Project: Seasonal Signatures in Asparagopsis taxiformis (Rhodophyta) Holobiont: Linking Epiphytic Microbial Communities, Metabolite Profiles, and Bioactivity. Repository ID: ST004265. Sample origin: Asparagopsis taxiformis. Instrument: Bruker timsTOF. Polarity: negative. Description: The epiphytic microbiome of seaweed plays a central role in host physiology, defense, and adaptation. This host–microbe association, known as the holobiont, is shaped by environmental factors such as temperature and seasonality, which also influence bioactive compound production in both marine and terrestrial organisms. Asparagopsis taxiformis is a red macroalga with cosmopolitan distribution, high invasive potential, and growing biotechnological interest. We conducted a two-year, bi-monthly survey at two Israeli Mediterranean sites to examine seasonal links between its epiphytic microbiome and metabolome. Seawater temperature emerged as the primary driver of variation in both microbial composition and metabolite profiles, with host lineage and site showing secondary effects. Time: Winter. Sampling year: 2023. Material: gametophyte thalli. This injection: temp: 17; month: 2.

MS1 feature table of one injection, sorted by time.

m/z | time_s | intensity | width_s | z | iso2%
344.6749 | 35 | 4.4e3 | 7 | - | -
342.6760 | 35 | 4.4e3 | 7 | - | -
158.8858 | 35 | 3.5e3 | 14 | - | -
359.0151 | 35 | 2.2e3 | 7 | - | -
392.6613 | 37 | 6.8e3 | 28 | - | -
160.9770 | 37 | 2.8e3 | 12 | - | -
360.9775 | 37 | 2.7e3 | 10 | - | -
290.9717 | 37 | 2.4e3 | 9 | - | -
416.8334 | 37 | 2.3e3 | 7 | - | -
532.9821 | 37 | 1.5e3 | 7 | - | -
234.9764 | 39 | 1.6e3 | 38 | - | -
337.7409 | 41 | 6.0e3 | 24 | - | -
388.6637 | 41 | 4.5e3 | 21 | - | -
262.8575 | 42 | 3.2e3 | 12 | - | -
448.6488 | 42 | 2.6e3 | 7 | - | -
248.8418 | 42 | 2.1e3 | 17 | - | -
217.8470 | 44 | 5.4e3 | 12 | - | -
146.9493 | 44 | 2.2e3 | 20 | - | -
517.5663 | 44 | 2.0e3 | 26 | - | -
263.8355 | 45 | 6.5e3 | 14 | - | -
213.8514 | 45 | 4.9e3 | 16 | - | -
563.5547 | 45 | 3.7e3 | 23 | - | -
442.6430 | 45 | 3.0e3 | 20 | - | -
435.6533 | 45 | 2.3e3 | 17 | - | -
228.8512 | 50 | 6.3e3 | 24 | - | -
309.8240 | 50 | 6.1e3 | 19 | - | -
444.6439 | 50 | 5.8e3 | 26 | - | -
439.6479 | 50 | 2.9e3 | 23 | - | -
515.5686 | 50 | 2.1e3 | 29 | - | -
448.6434 | 51 | 2.7e3 | 20 | - | -
446.6411 | 52 | 2.9e3 | 31 | - | -
306.8302 | 52 | 1.8e3 | 38 | - | -
232.8470 | 53 | 5.5e3 | 25 | - | -
160.9222 | 53 | 1.4e3 | 10 | - | -
259.2699 | 53 | 1.1e3 | 12 | - | -
162.9202 | 54 | 1.7e3 | 14 | - | -
259.0856 | 54 | 1.5e3 | 9 | - | -
259.1073 | 54 | 1.1e3 | 6 | - | -
248.8249 | 57 | 1.7e3 | 16 | - | -
259.3175 | 58 | 1.3e3 | 11 | - | -
259.2901 | 59 | 1.2e3 | 7 | - | -
531.6302 | 60 | 1.4e3 | 9 | - | -
174.8807 | 65 | 2.2e3 | 35 | - | -
184.8834 | 66 | 2.2e3 | 44 | - | -
227.8311 | 67 | 1.8e3 | 35 | - | -
286.8212 | 71 | 3.0e3 | 7 | - | -
294.7630 | 71 | 2.7e3 | 5 | - | -
240.8333 | 71 | 2.3e3 | 7 | - | -
160.9222 | 71 | 1.3e3 | 7 | - | -
282.8254 | 72 | 3.5e3 | 7 | - | -
292.7654 | 72 | 2.7e3 | 8 | - | -
182.8857 | 73 | 2.2e3 | 36 | - | -
304.8323 | 75 | 1.7e3 | 6 | - | -
330.8115 | 76 | 1.9e3 | 6 | - | -
332.8101 | 76 | 1.8e3 | 6 | - | -
276.8193 | 77 | 1.7e3 | 38 | - | -
298.9017 | 78 | 1.6e3 | 28 | - | -
190.9189 | 80 | 1.7e3 | 51 | - | -
111.0454 | 82 | 1.7e3 | 4 | - | -
492.6430 | 84 | 2.0e3 | 7 | - | -
300.7914 | 84 | 1.5e3 | 15 | - | -
494.6405 | 85 | 3.9e3 | 6 | - | -
496.6383 | 85 | 2.1e3 | 6 | - | -
322.8628 | 85 | 1.8e3 | 98 | - | -
218.9128 | 87 | 1.3e3 | 13 | - | -
256.8911 | 89 | 2.4e3 | 72 | - | -
142.9174 | 89 | 1.2e3 | 8 | - | -
260.8827 | 93 | 1.3e3 | 11 | - | -
148.9463 | 95 | 3.8e3 | 14 | - | -
356.7181 | 95 | 1.7e3 | 10 | - | -
326.7255 | 96 | 4.1e3 | 16 | - | -
330.7212 | 96 | 2.8e3 | 14 | - | -
328.7234 | 97 | 6.0e3 | 13 | - | -
324.7280 | 97 | 1.5e3 | 8 | - | -
398.6551 | 97 | 1.3e3 | 65 | - | -
248.7560 | 98 | 2.2e3 | 75 | - | -
252.7520 | 100 | 6.0e3 | 69 | - | -
250.7539 | 101 | 6.3e3 | 69 | - | -
254.7499 | 104 | 2.1e3 | 66 | - | -
296.7418 | 104 | 1.6e3 | 21 | - | -
232.9288 | 104 | 1.3e3 | 7 | - | -
298.7402 | 105 | 1.8e3 | 77 | - | -
156.9433 | 110 | 2.0e3 | 201 | - | -
418.7289 | 110 | 1.3e3 | 11 | - | -
328.8798 | 110 | 1.3e3 | 6 | - | -
388.8344 | 111 | 1.3e3 | 19 | - | -
216.9140 | 113 | 1.5e3 | 13 | - | -
218.9131 | 121 | 1.4e3 | 15 | - | -
304.8322 | 124 | 2.3e3 | 85 | - | -
296.7420 | 125 | 1.5e3 | 30 | - | -
286.7404 | 126 | 1.4e3 | 6 | - | -
190.8988 | 129 | 2.5e3 | 35 | - | -
192.8968 | 130 | 2.5e3 | 31 | - | -
216.9149 | 130 | 1.5e3 | 5 | - | -
142.9172 | 130 | 1.2e3 | 7 | - | -
306.8301 | 133 | 2.4e3 | 77 | - | -
310.8391 | 137 | 2.2e3 | 50 | - | -
132.9821 | 137 | 1.4e3 | 11 | - | -
222.9152 | 141 | 4.0e3 | 203 | - | -
312.8358 | 141 | 1.2e3 | 6 | - | -
206.9503 | 143 | 1.5e3 | 15 | - | -
264.9261 | 147 | 1.4e3 | 27 | - | -
218.0066 | 153 | 1.6e3 | 13 | - | -
288.8874 | 154 | 1.3e3 | 23 | - | -
398.6551 | 162 | 1.4e3 | 30 | - | -
228.8734 | 166 | 1.5e3 | 11 | - | -
220.8296 | 166 | 1.3e3 | 23 | - | -
264.9260 | 167 | 1.2e3 | 10 | - | -
255.2333 | 177 | 1.7e3 | 124 | - | -
230.8713 | 194 | 2.0e3 | 65 | - | -
228.8736 | 195 | 1.7e3 | 35 | - | -
220.8297 | 206 | 1.3e3 | 21 | - | -
228.8329 | 218 | 1.2e3 | 16 | - | -
306.8982 | 219 | 1.3e3 | 22 | - | -
328.8797 | 220 | 2.3e3 | 182 | - | -
248.8150 | 224 | 1.6e3 | 47 | - | -
250.8127 | 225 | 1.3e3 | 16 | - | -
414.8494 | 226 | 1.4e3 | 8 | - | -
288.8876 | 227 | 1.4e3 | 22 | - | -
336.8360 | 228 | 1.7e3 | 7 | - | -
292.8458 | 229 | 2.5e3 | 58 | - | -
294.8440 | 230 | 4.1e3 | 47 | - | -
394.8508 | 230 | 2.0e3 | 142 | - | -
278.8140 | 230 | 1.5e3 | 7 | - | -
296.8419 | 231 | 2.2e3 | 60 | - | -
277.8216 | 232 | 1.2e3 | 14 | - | -
340.8321 | 233 | 1.7e3 | 35 | - | -
120.9109 | 234 | 3.0e3 | 37 | - | -
338.8339 | 236 | 2.3e3 | 70 | - | -
398.8551 | 236 | 1.7e3 | 7 | - | -
118.9127 | 237 | 2.7e3 | 63 | - | -
140.9192 | 237 | 1.3e3 | 14 | - | -
418.6786 | 241 | 4.0e3 | 52 | - | -
416.6807 | 243 | 2.7e3 | 52 | - | -
255.2334 | 244 | 1.7e3 | 37 | - | -
420.6766 | 246 | 2.8e3 | 51 | - | -
138.0198 | 247 | 1.4e3 | 11 | - | -
324.8546 | 247 | 1.2e3 | 19 | - | -
278.8083 | 249 | 1.9e3 | 23 | - | -
396.7577 | 249 | 1.6e3 | 34 | - | -
468.6632 | 251 | 2.8e3 | 37 | - | -
547.6225 | 251 | 2.0e3 | 21 | - | -
400.8676 | 251 | 1.4e3 | 23 | - | -
398.7560 | 252 | 2.4e3 | 36 | - | -
591.6128 | 252 | 2.2e3 | 20 | - | -
541.6283 | 252 | 2.2e3 | 22 | - | -
276.9375 | 252 | 1.9e3 | 14 | - | -
589.6150 | 252 | 1.6e3 | 15 | - | -
543.6265 | 253 | 4.1e3 | 22 | - | -
593.6110 | 253 | 1.8e3 | 7 | - | -
174.9928 | 254 | 1.3e3 | 7 | - | -
545.6245 | 255 | 4.4e3 | 21 | - | -
422.6744 | 255 | 1.4e3 | 20 | - | -
400.7534 | 255 | 1.4e3 | 11 | - | -
406.7252 | 257 | 1.7e3 | 21 | - | -
420.1879 | 258 | 3.5e3 | 7 | - | -
464.6669 | 259 | 6.5e3 | 33 | - | -
462.6690 | 260 | 2.6e3 | 34 | - | -
418.7603 | 260 | 1.2e3 | 10 | - | -
306.8991 | 261 | 1.3e3 | 15 | - | -
466.7665 | 262 | 1.3e3 | 4 | - | -
400.7532 | 264 | 1.3e3 | 18 | - | -
312.9142 | 267 | 1.4e3 | 24 | - | -
204.9134 | 267 | 1.3e3 | 17 | - | -
319.8391 | 268 | 1.7e3 | 6 | - | -
255.2335 | 270 | 1.6e3 | 31 | - | -
392.7628 | 271 | 3.5e3 | 26 | - | -
308.8593 | 271 | 2.2e3 | 18 | - | -
318.7616 | 271 | 1.9e3 | 15 | - | -
450.7689 | 271 | 1.2e3 | 7 | - | -
390.7649 | 272 | 4.2e3 | 13 | - | -
394.7593 | 272 | 1.6e3 | 7 | - | -
350.9066 | 272 | 1.5e3 | 7 | - | -
400.8680 | 272 | 1.2e3 | 19 | - | -
322.7576 | 274 | 6.4e3 | 14 | - | -
320.7598 | 274 | 5.9e3 | 14 | - | -
282.7759 | 274 | 4.4e3 | 20 | - | -
284.7736 | 274 | 4.2e3 | 21 | - | -
286.7709 | 274 | 1.9e3 | 11 | - | -
280.7782 | 274 | 1.7e3 | 18 | - | -
324.7557 | 275 | 2.6e3 | 15 | - | -
446.8597 | 275 | 2.2e3 | 11 | - | -
156.9434 | 275 | 1.3e3 | 8 | - | -
396.8391 | 275 | 1.3e3 | 18 | - | -
476.6629 | 276 | 4.9e3 | 9 | - | -
474.6657 | 276 | 3.7e3 | 11 | - | -
268.8282 | 276 | 1.8e3 | 25 | - | -
140.9782 | 276 | 1.4e3 | 9 | - | -
478.6611 | 277 | 3.4e3 | 8 | - | -
272.8056 | 277 | 1.7e3 | 10 | - | -
316.7955 | 278 | 2.1e3 | 12 | - | -
248.9233 | 278 | 1.5e3 | 8 | - | -
366.8298 | 280 | 1.2e3 | 10 | - | -
302.8340 | 281 | 3.9e3 | 13 | - | -
364.7317 | 282 | 6.3e3 | 17 | - | -
120.0217 | 282 | 5.3e3 | 12 | - | -
382.7434 | 282 | 1.7e3 | 11 | - | -
344.8449 | 283 | 6.6e3 | 14 | - | -
304.8319 | 283 | 6.0e3 | 14 | - | -
390.7471 | 283 | 4.6e3 | 50 | - | -
468.6748 | 283 | 3.7e3 | 12 | - | -
486.6695 | 283 | 2.5e3 | 10 | - | -
362.7337 | 283 | 2.3e3 | 16 | - | -
484.6712 | 283 | 1.8e3 | 7 | - | -
380.7450 | 284 | 4.4e3 | 14 | - | -
470.6741 | 284 | 4.3e3 | 13 | - | -
306.8288 | 284 | 4.1e3 | 12 | - | -
378.7474 | 284 | 4.1e3 | 14 | - | -
426.7512 | 284 | 4.0e3 | 18 | - | -
328.8317 | 284 | 3.8e3 | 12 | - | -
472.6716 | 284 | 3.4e3 | 12 | - | -
368.7273 | 284 | 2.6e3 | 18 | - | -
230.9126 | 284 | 2.5e3 | 14 | - | -
308.8234 | 284 | 2.3e3 | 49 | - | -
330.8299 | 284 | 2.1e3 | 11 | - | -
326.8334 | 284 | 1.8e3 | 8 | - | -
488.6666 | 284 | 1.6e3 | 6 | - | -
244.8284 | 284 | 1.5e3 | 10 | - | -
310.8218 | 284 | 1.3e3 | 8 | - | -
434.7550 | 285 | 5.0e3 | 11 | - | -
436.7528 | 285 | 4.9e3 | 11 | - | -
151.0404 | 285 | 3.2e3 | 16 | - | -
422.7738 | 285 | 3.1e3 | 12 | - | -
424.7538 | 285 | 2.2e3 | 17 | - | -
228.9145 | 285 | 2.1e3 | 17 | - | -
392.7457 | 285 | 2.0e3 | 52 | - | -
438.7521 | 285 | 2.0e3 | 10 | - | -
376.7497 | 285 | 1.7e3 | 13 | - | -
514.6632 | 287 | 1.9e3 | 24 | - | -
140.9194 | 287 | 1.9e3 | 94 | - | -
450.7687 | 287 | 1.3e3 | 16 | - | -
552.6492 | 288 | 5.5e3 | 6 | - | -
242.1769 | 288 | 3.8e3 | 7 | - | -
420.7764 | 288 | 3.4e3 | 14 | - | -
550.6530 | 288 | 3.1e3 | 7 | - | -
584.6880 | 288 | 1.6e3 | 10 | - | -
314.8164 | 289 | 1.8e3 | 32 | - | -
320.8433 | 289 | 1.6e3 | 18 | - | -
467.6916 | 289 | 1.6e3 | 6 | - | -
318.8474 | 290 | 2.7e3 | 11 | - | -
316.8146 | 290 | 1.8e3 | 11 | - | -
438.7676 | 290 | 1.7e3 | 5 | - | -
334.7269 | 290 | 1.4e3 | 18 | - | -
494.7593 | 291 | 1.6e3 | 20 | - | -
448.7701 | 291 | 1.4e3 | 18 | - | -
408.8573 | 293 | 3.1e3 | 14 | - | -
496.7567 | 293 | 1.9e3 | 49 | - | -
310.8389 | 293 | 1.7e3 | 62 | - | -
410.8550 | 294 | 6.6e3 | 11 | - | -
412.8529 | 294 | 2.9e3 | 19 | - | -
498.7540 | 294 | 1.1e3 | 7 | - | -
142.9173 | 295 | 2.1e3 | 113 | - | -
516.6618 | 295 | 1.9e3 | 15 | - | -
255.2334 | 295 | 1.3e3 | 24 | - | -
386.8544 | 295 | 1.2e3 | 8 | - | -
591.6129 | 297 | 4.7e3 | 34 | - | -
342.9017 | 297 | 3.9e3 | 11 | - | -
114.8957 | 297 | 3.8e3 | 26 | - | -
593.6109 | 297 | 3.5e3 | 33 | - | -
340.9042 | 297 | 2.2e3 | 15 | - | -
368.7453 | 297 | 1.5e3 | 11 | - | -
338.8338 | 297 | 1.4e3 | 20 | - | -
372.7315 | 297 | 1.4e3 | 16 | - | -
116.8934 | 298 | 5.1e3 | 25 | - | -
344.9009 | 298 | 2.0e3 | 8 | - | -
639.6003 | 298 | 1.2e3 | 16 | - | -
589.6151 | 300 | 3.9e3 | 30 | - | -
554.6777 | 300 | 3.8e3 | 11 | - | -
178.0512 | 300 | 2.5e3 | 10 | - | -
396.8220 | 300 | 1.7e3 | 12 | - | -
470.7956 | 300 | 1.7e3 | 6 | - | -
368.8441 | 300 | 1.6e3 | 39 | - | -
576.6782 | 300 | 1.6e3 | 7 | - | -
298.8210 | 300 | 1.5e3 | 7 | - | -
184.8834 | 300 | 1.5e3 | 23 | - | -
556.6750 | 301 | 4.5e3 | 24 | - | -
394.8235 | 301 | 3.0e3 | 15 | - | -
574.6820 | 301 | 2.4e3 | 12 | - | -
474.7505 | 301 | 2.2e3 | 22 | - | -
392.8259 | 301 | 2.2e3 | 8 | - | -
386.7498 | 301 | 2.1e3 | 50 | - | -
322.8388 | 301 | 2.0e3 | 26 | - | -
374.7297 | 301 | 1.8e3 | 22 | - | -
538.6989 | 301 | 1.6e3 | 7 | - | -
644.5572 | 301 | 1.6e3 | 5 | - | -
538.6650 | 301 | 1.5e3 | 12 | - | -
595.6086 | 301 | 1.2e3 | 17 | - | -
320.9633 | 302 | 2.2e3 | 7 | - | -
642.5592 | 302 | 1.6e3 | 7 | - | -
118.8907 | 302 | 1.5e3 | 15 | - | -
324.8374 | 302 | 1.4e3 | 9 | - | -
496.6717 | 302 | 1.3e3 | 10 | - | -
512.7473 | 304 | 2.8e3 | 17 | - | -
154.1237 | 304 | 2.7e3 | 11 | - | -
518.7417 | 304 | 2.7e3 | 13 | - | -
428.8220 | 304 | 2.1e3 | 7 | - | -
458.6737 | 304 | 1.6e3 | 8 | - | -
637.6009 | 304 | 1.4e3 | 17 | - | -
244.8278 | 304 | 1.2e3 | 13 | - | -
416.8268 | 304 | 1.1e3 | 10 | - | -
564.5972 | 305 | 4.4e3 | 10 | - | -
562.5994 | 305 | 3.9e3 | 10 | - | -
560.6010 | 305 | 2.4e3 | 9 | - | -
566.5944 | 305 | 2.1e3 | 13 | - | -
572.6727 | 305 | 2.0e3 | 20 | - | -
394.8426 | 305 | 1.8e3 | 50 | - | -
628.6967 | 305 | 1.6e3 | 6 | - | -
426.8496 | 306 | 4.1e3 | 10 | - | -
428.8480 | 306 | 2.8e3 | 10 | - | -
472.7701 | 306 | 2.0e3 | 12 | - | -
434.7389 | 306 | 1.9e3 | 21 | - | -
398.8369 | 306 | 1.9e3 | 25 | - | -
590.6804 | 306 | 1.4e3 | 7 | - | -
182.9891 | 306 | 1.3e3 | 15 | - | -
424.8510 | 307 | 2.8e3 | 7 | - | -
618.5903 | 307 | 2.7e3 | 30 | - | -
620.5889 | 307 | 2.5e3 | 29 | - | -
322.8388 | 307 | 2.0e3 | 26 | - | -
299.0449 | 307 | 1.8e3 | 25 | - | -
616.5926 | 307 | 1.6e3 | 25 | - | -
554.6923 | 309 | 4.9e3 | 6 | - | -
418.8192 | 309 | 1.8e3 | 18 | - | -
185.0819 | 309 | 1.8e3 | 11 | - | -
416.8211 | 309 | 1.6e3 | 6 | - | -
124.9244 | 310 | 4.2e3 | 9 | - | -
126.9221 | 310 | 4.1e3 | 11 | - | -
552.6951 | 310 | 3.8e3 | 6 | - | -
344.7398 | 310 | 1.8e3 | 5 | - | -
562.7313 | 310 | 1.8e3 | 5 | - | -
238.8854 | 310 | 1.7e3 | 7 | - | -
450.7131 | 310 | 1.6e3 | 8 | - | -
420.8300 | 310 | 1.5e3 | 9 | - | -
622.5867 | 310 | 1.5e3 | 19 | - | -
448.7168 | 310 | 1.2e3 | 10 | - | -
346.7384 | 311 | 4.2e3 | 9 | - | -
528.6618 | 311 | 4.2e3 | 9 | - | -
348.7364 | 311 | 3.2e3 | 10 | - | -
530.6604 | 311 | 2.8e3 | 11 | - | -
526.6649 | 311 | 2.5e3 | 13 | - | -
335.0520 | 311 | 2.0e3 | 6 | - | -
466.7628 | 311 | 1.8e3 | 6 | - | -
378.8288 | 311 | 1.4e3 | 11 | - | -
354.8112 | 311 | 1.3e3 | 6 | - | -
208.9279 | 312 | 4.0e3 | 6 | - | -
206.9300 | 312 | 3.2e3 | 5 | - | -
462.7685 | 312 | 2.8e3 | 15 | - | -
550.5816 | 312 | 2.7e3 | 5 | - | -
448.7714 | 312 | 2.3e3 | 16 | - | -
548.5847 | 312 | 2.2e3 | 8 | - | -
464.7664 | 312 | 2.1e3 | 11 | - | -
350.8348 | 312 | 1.6e3 | 21 | - | -
204.9135 | 312 | 1.5e3 | 13 | - | -
446.7561 | 314 | 3.2e3 | 9 | - | -
460.7693 | 314 | 2.2e3 | 14 | - | -
261.0597 | 314 | 2.0e3 | 25 | - | -
560.6702 | 314 | 2.0e3 | 14 | - | -
512.6834 | 314 | 1.8e3 | 6 | - | -
336.8545 | 314 | 1.6e3 | 5 | - | -
516.6793 | 315 | 6.1e3 | 13 | - | -
514.6806 | 315 | 4.2e3 | 16 | - | -
558.6724 | 315 | 3.9e3 | 25 | - | -
518.6758 | 315 | 3.8e3 | 23 | - | -
442.7772 | 315 | 1.5e3 | 15 | - | -
388.7486 | 316 | 4.5e3 | 52 | - | -
389.1609 | 316 | 3.3e3 | 6 | - | -
240.7520 | 316 | 2.9e3 | 10 | - | -
686.7007 | 316 | 2.1e3 | 8 | - | -
414.7463 | 316 | 1.5e3 | 6 | - | -
394.7247 | 318 | 5.3e3 | 6 | - | -
444.7751 | 318 | 3.8e3 | 19 | - | -
446.7722 | 318 | 3.8e3 | 14 | - | -
238.7536 | 318 | 2.9e3 | 33 | - | -
588.6963 | 318 | 2.4e3 | 16 | - | -
308.7597 | 318 | 1.9e3 | 36 | - | -
642.5088 | 318 | 1.9e3 | 6 | - | -
458.7554 | 318 | 1.8e3 | 22 | - | -
258.8437 | 318 | 1.7e3 | 25 | - | -
590.6960 | 318 | 1.6e3 | 29 | - | -
642.7106 | 319 | 4.4e3 | 9 | - | -
688.6995 | 319 | 3.6e3 | 6 | - | -
690.6973 | 319 | 3.1e3 | 8 | - | -
434.7547 | 319 | 3.0e3 | 11 | - | -
640.7127 | 319 | 3.0e3 | 9 | - | -
644.7089 | 319 | 3.0e3 | 9 | - | -
396.7231 | 319 | 2.7e3 | 18 | - | -
586.6861 | 319 | 2.5e3 | 57 | - | -
588.6845 | 319 | 2.3e3 | 52 | - | -
392.7270 | 319 | 2.3e3 | 18 | - | -
488.7656 | 319 | 2.1e3 | 14 | - | -
460.7529 | 319 | 1.9e3 | 40 | - | -
376.7304 | 319 | 1.8e3 | 6 | - | -
416.7449 | 319 | 1.6e3 | 11 | - | -
644.5063 | 319 | 1.4e3 | 5 | - | -
336.8188 | 319 | 1.3e3 | 15 | - | -
564.6323 | 319 | 1.3e3 | 10 | - | -
226.8338 | 320 | 5.5e3 | 43 | - | -
430.7589 | 320 | 4.7e3 | 22 | - | -
432.7575 | 320 | 4.2e3 | 22 | - | -
490.7634 | 320 | 2.1e3 | 42 | - | -
418.7434 | 320 | 1.7e3 | 8 | - | -
